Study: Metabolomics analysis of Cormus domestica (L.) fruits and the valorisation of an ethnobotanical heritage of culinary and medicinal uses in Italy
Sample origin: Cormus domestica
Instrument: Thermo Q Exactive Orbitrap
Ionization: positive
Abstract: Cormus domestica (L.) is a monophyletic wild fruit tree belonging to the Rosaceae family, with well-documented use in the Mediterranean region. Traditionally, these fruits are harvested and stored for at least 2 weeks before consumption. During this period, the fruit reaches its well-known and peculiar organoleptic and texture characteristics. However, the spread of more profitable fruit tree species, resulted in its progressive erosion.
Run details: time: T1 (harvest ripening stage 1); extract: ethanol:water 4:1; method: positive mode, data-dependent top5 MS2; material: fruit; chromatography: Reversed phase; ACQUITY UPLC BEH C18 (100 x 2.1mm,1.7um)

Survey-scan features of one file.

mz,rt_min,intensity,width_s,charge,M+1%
348.3259,8.15,5.2e6,8,1,25
291.1565,8.15,2.1e6,5,-,-
269.1746,8.15,1.4e6,4,-,-
527.3344,8.15,8.9e5,3,-,-
132.9828,8.15,7.1e5,199,-,-
334.2739,8.15,5.3e5,3,-,-
319.1878,8.16,1.1e6,10,-,-
195.1380,8.16,9.4e5,17,-,-
125.9861,8.17,4.7e6,7,-,-
235.1302,8.17,1.1e6,6,-,-
319.1515,8.19,4.3e6,4,-,-
297.1694,8.19,4.0e6,4,-,-
308.1854,8.19,1.8e6,3,-,-
330.1674,8.19,1.4e6,3,-,-
367.1725,8.19,1.4e6,4,-,-
305.1721,8.19,5.4e5,23,-,-
246.2426,8.20,1.3e6,4,-,-
346.3103,8.21,4.5e6,6,1,26
263.0560,8.21,2.4e6,15,-,-
249.2059,8.21,1.7e6,4,-,-
253.1408,8.21,1.5e6,5,-,-
194.1175,8.21,1.3e6,6,-,-
348.2743,8.21,7.6e5,9,-,-
354.2333,8.21,5.4e5,10,-,-
193.1196,8.23,1.6e6,4,-,-
348.9899,8.24,1.5e6,4,-,-
350.9869,8.24,1.3e6,4,-,-
327.0080,8.24,1.2e6,4,-,-
329.0050,8.24,1.2e6,4,-,-
171.1378,8.26,1.4e6,6,-,-
223.0634,8.26,1.1e6,17,-,-
233.1746,8.26,7.7e5,3,-,-
317.1359,8.27,5.6e6,4,1,17
277.1430,8.27,1.2e6,4,-,-
364.3207,8.27,6.9e5,6,-,-
423.1988,8.27,6.6e5,4,-,-
237.1458,8.28,2.4e6,5,-,-
197.1512,8.28,1.6e6,4,-,-
311.1831,8.28,1.1e6,10,-,-
160.0054,8.28,1.1e6,154,-,-
215.1640,8.28,8.2e5,5,-,-
173.9847,8.30,5.9e6,98,-,-
132.9581,8.30,5.8e6,145,-,-
172.1694,8.30,2.5e6,5,-,-
267.1565,8.30,2.5e6,5,-,-
461.2354,8.30,1.0e6,3,-,-
194.1514,8.30,1.0e6,3,-,-
249.1095,8.30,7.2e5,3,-,-
181.1585,8.30,6.2e5,6,-,-
277.0717,8.30,5.5e5,20,-,-
276.2684,8.31,3.0e6,4,-,-
353.2297,8.31,2.8e6,11,-,-
259.0939,8.31,2.6e6,4,-,-
295.2266,8.31,6.9e5,5,-,-
275.1616,8.32,4.1e6,4,1,15
253.1796,8.32,2.6e6,4,1,18
163.0388,8.32,1.4e6,5,-,-
409.2194,8.32,1.4e6,11,1,20
125.9861,8.34,4.5e6,15,-,-
263.1253,8.34,1.8e6,4,-,-
527.3341,8.34,1.6e6,4,1,33
235.1679,8.34,9.8e5,11,-,-
346.3102,8.35,5.2e6,3,1,20
351.2141,8.35,1.1e6,19,1,23
367.1725,8.35,1.0e6,4,-,-
241.1775,8.36,8.2e5,4,-,-
299.1828,8.38,3.3e6,4,-,-
333.1671,8.38,6.4e5,6,-,-
321.2035,8.39,8.4e5,11,-,-
348.3259,8.40,2.9e6,3,1,28
244.2270,8.40,2.2e6,3,-,-
305.2086,8.40,1.6e6,4,-,-
191.1793,8.40,1.3e6,4,-,-
187.1327,8.40,1.3e6,5,-,-
311.2196,8.40,1.2e6,4,-,-
272.2583,8.40,1.2e6,4,-,-
201.1484,8.40,1.0e6,5,-,-
265.1563,8.40,7.8e5,3,-,-
151.1480,8.40,7.6e5,4,-,-
271.2267,8.40,5.8e5,3,-,-
253.2160,8.40,5.8e5,4,-,-
317.1358,8.42,7.5e5,7,-,-
170.0962,8.44,9.3e5,6,-,-
307.1878,8.46,1.6e6,7,-,-
227.1640,8.47,3.1e6,4,-,-
351.1777,8.47,1.9e6,4,-,-
209.1536,8.47,1.5e6,4,-,-
343.2090,8.47,1.5e6,3,-,-
246.2426,8.47,5.9e5,4,-,-
299.2214,8.47,5.3e5,9,-,-
140.0680,8.48,1.5e6,101,-,-
505.3343,8.48,7.6e5,6,-,-
243.1954,8.48,5.5e5,5,-,-
219.0263,8.50,6.8e5,103,-,-
347.2190,8.50,5.7e5,4,-,-
143.1065,8.51,3.7e6,4,-,-
317.1722,8.51,3.2e6,4,-,-
252.2320,8.51,3.1e6,4,-,-
231.1589,8.51,8.0e5,4,-,-
437.1931,8.53,3.8e6,3,1,29
348.3259,8.53,3.5e6,3,1,23
415.2111,8.53,1.2e6,3,-,-
269.1723,8.53,1.0e6,6,-,-
346.3102,8.54,5.5e6,3,1,26
306.2637,8.55,1.1e6,4,-,-
311.2194,8.55,9.2e5,6,-,-
319.1881,8.55,8.1e5,8,-,-
383.1995,8.55,7.4e5,3,-,-
228.2320,8.55,7.3e5,5,-,-
307.2242,8.57,5.7e6,4,1,20
181.1221,8.57,2.4e6,4,-,-
167.0703,8.57,1.3e6,4,-,-
203.1039,8.57,1.2e6,3,-,-
267.2317,8.57,1.1e6,4,-,-
105.0334,8.58,2.6e6,4,-,-
263.1616,8.58,9.6e5,8,-,-
333.1671,8.59,5.8e5,3,-,-
341.1569,8.61,6.6e6,4,1,18
181.9788,8.61,5.0e6,244,-,-
265.1773,8.61,1.0e6,7,-,-
319.1751,8.61,9.1e5,4,-,-
258.2790,8.61,7.8e5,3,-,-
615.4034,8.62,2.7e6,4,-,-
275.1615,8.62,2.1e6,5,-,-
637.3851,8.62,1.6e6,3,-,-
253.1796,8.62,1.4e6,4,-,-
327.1784,8.62,1.3e6,4,-,-
330.1673,8.62,7.6e5,3,-,-
467.2614,8.62,5.5e5,66,-,-
393.2245,8.63,7.7e5,23,-,-
253.1408,8.65,5.9e6,4,1,13
231.1588,8.65,2.1e6,4,-,-
299.1828,8.65,6.0e5,6,-,-
335.2190,8.66,3.8e6,8,1,19
129.1272,8.66,2.7e6,3,-,-
274.2738,8.66,2.0e6,4,-,-
281.1722,8.66,1.0e6,9,-,-
361.2345,8.66,9.2e5,6,-,-
313.2370,8.66,8.5e5,9,-,-
299.1616,8.67,4.9e6,3,1,18
111.1167,8.67,4.3e6,4,-,-
221.1171,8.67,2.3e6,3,-,-
277.1792,8.67,1.5e6,4,-,-
217.1796,8.67,1.3e6,4,-,-
349.1983,8.67,1.2e6,4,-,-
309.2052,8.67,1.0e6,5,-,-
294.2062,8.67,9.1e5,3,-,-
256.2633,8.67,7.1e5,6,-,-
301.1320,8.67,6.4e5,3,-,-
172.9877,8.67,5.9e5,212,-,-
199.1691,8.69,4.4e6,4,1,14
348.3258,8.69,4.3e6,4,1,25
267.1564,8.69,1.3e6,4,-,-
318.3001,8.69,7.1e5,3,-,-
251.1978,8.70,2.2e6,5,-,-
173.9847,8.71,4.9e6,7,-,-
290.2840,8.71,1.6e6,3,-,-
143.0336,8.71,6.2e5,63,-,-
172.1694,8.73,3.0e6,4,-,-
194.1513,8.73,1.2e6,3,-,-
393.2609,8.73,5.3e5,10,-,-
317.2086,8.74,1.2e6,4,-,-
273.1096,8.74,9.8e5,3,-,-
272.2582,8.74,7.7e5,3,-,-
362.3051,8.74,6.1e5,3,-,-
340.2578,8.74,5.8e5,10,-,-
329.2298,8.77,8.2e5,5,-,-
476.2640,8.78,6.5e6,4,1,27
119.0853,8.78,5.5e6,3,1,10
135.0802,8.78,4.2e6,3,-,-
243.0958,8.78,3.9e6,3,2,32
446.2536,8.78,3.6e6,4,1,26
462.2484,8.78,3.6e6,4,1,30
444.2377,8.78,3.4e6,4,1,37
867.3711,8.78,2.8e6,3,1,57
281.1383,8.78,2.8e6,3,-,-
499.1636,8.78,2.7e6,3,1,29
846.4419,8.78,2.5e6,3,1,55
488.3004,8.78,2.2e6,3,-,-
523.1304,8.78,1.8e6,3,-,-
505.1807,8.78,1.6e6,3,-,-
515.1361,8.78,1.3e6,3,-,-
247.5960,8.78,1.2e6,3,-,-
483.1862,8.78,1.1e6,3,-,-
107.0854,8.78,9.9e5,6,-,-
525.1267,8.78,8.8e5,3,-,-
299.1488,8.78,8.3e5,3,-,-
458.2529,8.78,5.6e5,3,-,-
109.2971,8.78,5.5e5,3,-,-
397.2005,8.78,5.4e5,3,-,-
614.4413,8.79,2.3e6,3,-,-
197.1535,8.79,8.8e5,5,-,-
228.2320,8.79,6.4e5,4,-,-
270.2790,8.79,6.3e5,3,-,-
211.1691,8.81,8.3e5,14,-,-
274.2738,8.81,7.7e5,3,-,-
348.3258,8.82,5.2e6,3,1,29
173.9847,8.82,4.8e6,17,-,-
318.2790,8.82,2.3e6,3,-,-
251.1251,8.82,1.1e6,4,-,-
233.1510,8.82,7.8e5,11,-,-
340.3571,8.82,5.5e5,7,-,-
118.9789,8.83,6.4e6,146,-,-
151.0051,8.83,4.4e6,187,-,-
252.2295,8.85,6.6e6,3,1,17
142.9492,8.85,4.8e6,144,-,-
141.9584,8.85,3.7e6,6,-,-
207.1352,8.85,1.8e6,3,-,-
249.1459,8.85,1.8e6,3,-,-
212.2370,8.85,1.5e6,4,-,-
227.1640,8.85,1.5e6,3,-,-
186.2214,8.85,1.2e6,3,-,-
419.2400,8.85,1.2e6,3,-,-
263.1979,8.85,1.2e6,8,-,-
221.1509,8.85,9.2e5,6,-,-
185.1534,8.85,6.9e5,6,-,-
321.1671,8.85,6.4e5,3,-,-
167.1428,8.85,6.3e5,5,-,-
183.1741,8.85,6.0e5,9,-,-
223.1664,8.86,2.2e6,3,-,-
335.2190,8.86,2.0e6,6,1,16
301.2848,8.86,1.4e6,4,-,-
295.2266,8.86,1.1e6,7,-,-
203.1793,8.86,7.0e5,4,-,-
201.1847,8.86,6.1e5,3,-,-
165.1636,8.86,5.9e5,6,-,-
323.2191,8.87,3.7e6,8,1,19
527.3342,8.87,1.4e6,3,-,-
333.2034,8.87,9.4e5,5,-,-
243.1354,8.87,6.0e5,7,-,-
296.2195,8.89,2.9e6,3,1,16
186.1851,8.89,1.9e6,3,-,-
267.1565,8.89,1.5e6,4,-,-
228.1957,8.89,1.2e6,3,-,-
208.1670,8.89,7.1e5,3,-,-
330.2637,8.89,5.9e5,4,-,-
241.1770,8.90,1.7e6,4,-,-
361.1982,8.90,1.5e6,3,-,-
302.2838,8.90,7.5e5,6,-,-
254.2476,8.91,3.7e6,4,-,-
271.2266,8.91,2.5e6,7,1,16
247.1666,8.91,1.3e6,4,-,-
256.2633,8.91,7.1e5,8,-,-
367.2455,8.91,6.6e5,17,-,-
211.2055,8.91,6.1e5,7,-,-
193.1949,8.91,5.3e5,6,-,-
125.9861,8.93,4.1e6,19,-,-
257.2109,8.93,1.3e6,7,1,17
265.1409,8.93,6.8e5,6,-,-
265.1772,8.94,1.6e6,7,-,-
219.0263,8.94,6.0e5,61,-,-
249.1823,8.96,5.0e6,4,-,-
338.2606,8.96,1.9e6,6,-,-
209.1898,8.96,8.4e5,8,-,-
221.1171,8.97,2.8e6,3,-,-
294.2063,8.97,2.7e6,3,-,-
283.1878,8.97,1.6e6,4,-,-
251.1615,8.97,1.3e6,5,-,-
337.2347,8.97,1.1e6,7,-,-
229.1797,8.97,8.8e5,4,-,-
161.0959,8.97,6.4e5,5,-,-
331.1878,8.97,5.7e5,6,-,-
74.0963,8.98,6.1e6,117,-,-
230.2477,8.98,6.0e6,4,-,-
102.1276,8.98,5.7e6,132,-,-
90.9765,8.98,4.7e6,69,-,-
259.1304,8.98,6.8e5,3,-,-
415.2112,9.00,3.3e6,4,-,-
297.2423,9.00,3.0e6,4,-,-
453.1670,9.00,1.9e6,3,-,-
311.1612,9.00,1.3e6,7,-,-
173.0781,9.00,1.2e6,120,-,-
289.1790,9.00,9.3e5,7,-,-
135.0803,9.00,5.6e5,3,-,-
359.2401,9.01,6.4e6,3,-,-
354.2847,9.01,2.9e6,3,-,-
363.2502,9.01,7.0e5,10,-,-
318.2789,9.02,4.5e6,3,-,-
259.1665,9.02,1.2e6,4,-,-
263.1615,9.02,8.5e5,5,-,-
409.2559,9.02,8.2e5,19,-,-
338.2609,9.04,2.6e6,3,-,-
333.2033,9.04,1.3e6,10,-,-
269.1721,9.04,8.0e5,6,-,-
227.1640,9.04,7.7e5,4,-,-
340.2579,9.04,7.6e5,7,-,-
249.1821,9.05,6.1e6,3,1,14
348.3256,9.05,5.6e6,3,1,22
91.0525,9.05,3.2e6,4,-,-
191.1792,9.05,1.2e6,9,-,-
153.1272,9.05,9.2e5,4,-,-
365.2294,9.05,9.2e5,21,-,-
209.1535,9.05,7.9e5,9,-,-
223.2055,9.05,7.7e5,3,-,-
135.1165,9.05,7.2e5,5,-,-
243.1952,9.05,6.3e5,14,-,-
116.9889,9.05,5.8e5,11,-,-
212.2369,9.06,2.6e6,5,-,-
513.2304,9.06,1.3e6,3,-,-
134.0962,9.06,1.1e6,3,-,-
76.3245,9.06,9.7e5,3,-,-
221.1896,9.06,9.7e5,4,-,-
335.1833,9.06,9.0e5,3,-,-
115.0388,9.06,7.1e5,66,-,-
105.9628,9.06,5.7e5,175,-,-
118.9789,9.08,5.9e6,87,-,-
141.9584,9.08,2.7e6,6,-,-
183.1354,9.08,1.4e6,5,-,-
265.2138,9.08,8.3e5,6,-,-
377.2658,9.08,6.4e5,6,-,-
241.1772,9.09,3.0e6,4,-,-
281.1724,9.09,1.0e6,6,-,-
453.3359,9.10,1.5e6,3,-,-
292.2244,9.10,1.4e6,5,-,-
221.1171,9.10,8.0e5,6,-,-
489.3571,9.12,6.6e6,4,1,32
471.3465,9.12,4.7e6,4,1,33
325.1984,9.12,2.9e6,3,-,-
302.2841,9.12,2.9e6,3,-,-
272.2582,9.12,1.9e6,2,-,-
140.0680,9.12,1.8e6,27,-,-
267.1565,9.12,1.7e6,3,-,-
339.2142,9.12,1.1e6,4,-,-
405.2611,9.12,6.7e5,9,-,-
335.2191,9.13,3.2e6,6,-,-
349.0598,9.13,1.4e6,2,-,-
338.2606,9.14,2.7e6,4,1,23
257.1510,9.16,2.4e6,3,-,-
267.1930,9.16,9.5e5,7,-,-
348.3259,9.17,6.6e6,4,1,24
290.2841,9.17,1.5e6,3,-,-
331.1878,9.17,1.5e6,4,-,-
355.2454,9.18,2.1e6,3,-,-
337.0747,9.18,1.8e6,15,1,21
365.1357,9.18,1.7e6,3,-,-
323.2556,9.18,7.0e5,6,-,-
283.2263,9.18,6.7e5,5,-,-
163.0752,9.18,6.0e5,4,-,-
141.9584,9.20,2.6e6,10,-,-
161.0959,9.20,1.6e6,4,-,-
162.9915,9.20,1.3e6,116,-,-
203.1066,9.20,1.1e6,3,-,-
263.1980,9.20,9.7e5,11,-,-
173.9848,9.21,4.0e6,11,-,-
437.1932,9.21,2.2e6,4,-,-
421.2923,9.21,6.7e5,7,-,-
397.2559,9.21,5.5e5,10,-,-
267.1565,9.22,3.8e6,4,1,14
361.1983,9.22,1.4e6,3,-,-
245.1746,9.22,9.7e5,5,-,-
353.2299,9.22,9.3e5,11,-,-
293.2088,9.24,2.7e6,5,1,20
287.1980,9.24,1.4e6,3,-,-
285.2423,9.24,7.1e5,4,-,-
343.2953,9.25,5.8e6,4,1,21
365.2772,9.25,5.1e6,4,-,-
249.1848,9.25,4.4e6,3,1,17
333.2034,9.25,2.5e6,6,-,-
271.1666,9.25,2.1e6,3,1,18
301.1773,9.25,1.4e6,3,-,-
311.2211,9.25,1.3e6,6,-,-
378.3212,9.25,9.9e5,3,-,-
261.1247,9.25,9.6e5,3,-,-
119.0854,9.25,8.2e5,4,-,-
383.2766,9.25,8.1e5,3,-,-
347.2554,9.25,7.0e5,6,-,-
274.2739,9.25,5.9e5,4,-,-
306.2790,9.26,6.2e6,3,-,-
281.1722,9.26,1.7e6,6,-,-
294.2403,9.26,7.6e5,3,-,-
330.2637,9.28,3.9e6,6,1,19
309.2035,9.28,2.7e6,4,1,16
256.2632,9.28,1.2e6,5,-,-
187.1327,9.28,1.1e6,8,-,-
155.1428,9.28,5.8e5,6,-,-
295.2266,9.29,3.4e6,5,1,18
219.1741,9.29,1.1e6,5,-,-
357.2010,9.29,1.1e6,5,-,-
191.0853,9.31,3.8e6,4,1,15
227.1640,9.31,1.7e6,4,-,-
277.1198,9.31,1.6e6,3,-,-
393.2609,9.31,9.4e5,11,-,-
195.1378,9.31,7.3e5,5,-,-
292.2245,9.31,6.9e5,3,-,-
221.1509,9.32,2.4e6,5,-,-
225.1823,9.33,1.3e6,4,-,-
457.2769,9.33,1.1e6,3,-,-
256.2996,9.33,1.0e6,3,-,-
104.1068,9.33,6.8e5,5,-,-
163.0751,9.34,4.1e6,5,1,13
349.2347,9.34,1.8e6,6,-,-
381.2609,9.34,1.8e6,11,1,22
289.2136,9.34,1.5e6,5,-,-
343.1538,9.34,1.1e6,5,-,-
267.2317,9.34,7.7e5,6,-,-
327.2512,9.34,6.3e5,13,-,-
273.1459,9.36,3.4e6,4,-,-
195.1017,9.36,2.6e6,4,-,-
379.2451,9.36,2.6e6,4,1,23
318.3153,9.36,2.5e6,3,-,-
